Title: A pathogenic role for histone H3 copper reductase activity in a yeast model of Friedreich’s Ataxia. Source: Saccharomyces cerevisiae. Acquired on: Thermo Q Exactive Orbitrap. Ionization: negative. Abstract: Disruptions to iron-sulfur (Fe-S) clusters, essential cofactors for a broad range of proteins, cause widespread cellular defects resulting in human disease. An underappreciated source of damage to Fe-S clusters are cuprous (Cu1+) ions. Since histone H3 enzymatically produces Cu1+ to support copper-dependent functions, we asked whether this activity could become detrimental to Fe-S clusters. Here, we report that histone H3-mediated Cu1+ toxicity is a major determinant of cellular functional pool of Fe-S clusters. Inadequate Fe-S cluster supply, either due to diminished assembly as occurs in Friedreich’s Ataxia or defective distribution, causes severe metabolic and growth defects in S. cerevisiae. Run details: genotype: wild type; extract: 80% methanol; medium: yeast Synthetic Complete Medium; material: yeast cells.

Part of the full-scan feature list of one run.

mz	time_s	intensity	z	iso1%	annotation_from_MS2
147.065	183	2.6e7	1	6
267.145	197	6.1e6	1	13
133.990	197	2.3e6	-	-
188.091	203	1.1e8	1	9
111.018	203	5.8e7	1	4
377.192	203	9.5e6	1	17
251.078	203	4.2e6	1	10
407.202	203	4.2e6	1	19
162.022	203	2.0e6	1	6
288.156	203	1.6e6	1	13
87.007	206	3.0e6	-	-
217.118	209	8.7e6	1	9
266.089	209	2.1e6	1	11
221.092	215	3.4e6	1	12
258.145	215	3.4e6	1	11
213.123	215	2.1e6	1	10
244.129	221	6.1e6	1	11
87.007	224	3.6e7	1	3
134.046	224	1.3e7	1	5
187.107	224	9.1e6	1	8
132.011	224	2.5e6	1	4
73.028	229	4.3e6	1	4
218.102	232	3.5e7	1	9
437.213	232	5.6e6	1	19
363.140	232	2.2e6	1	14
144.029	235	5.6e6	1	5
296.099	235	3.6e6	1	12
133.049	238	6.1e7	1	6
110.974	238	3.0e6	-	-
379.171	238	2.5e6	1	17
173.092	241	3.3e6	1	7
145.049	244	5.1e6	1	6
388.099	244	1.6e6	1	17
253.130	247	4.6e6	1	13	C11H17N4O3-
164.070	250	9.0e7	1	10
111.019	250	1.4e7	1	4
243.061	250	8.0e6	1	9
89.023	250	5.5e6	-	-
408.140	250	2.9e6	1	21
306.057	250	1.9e6	1	11
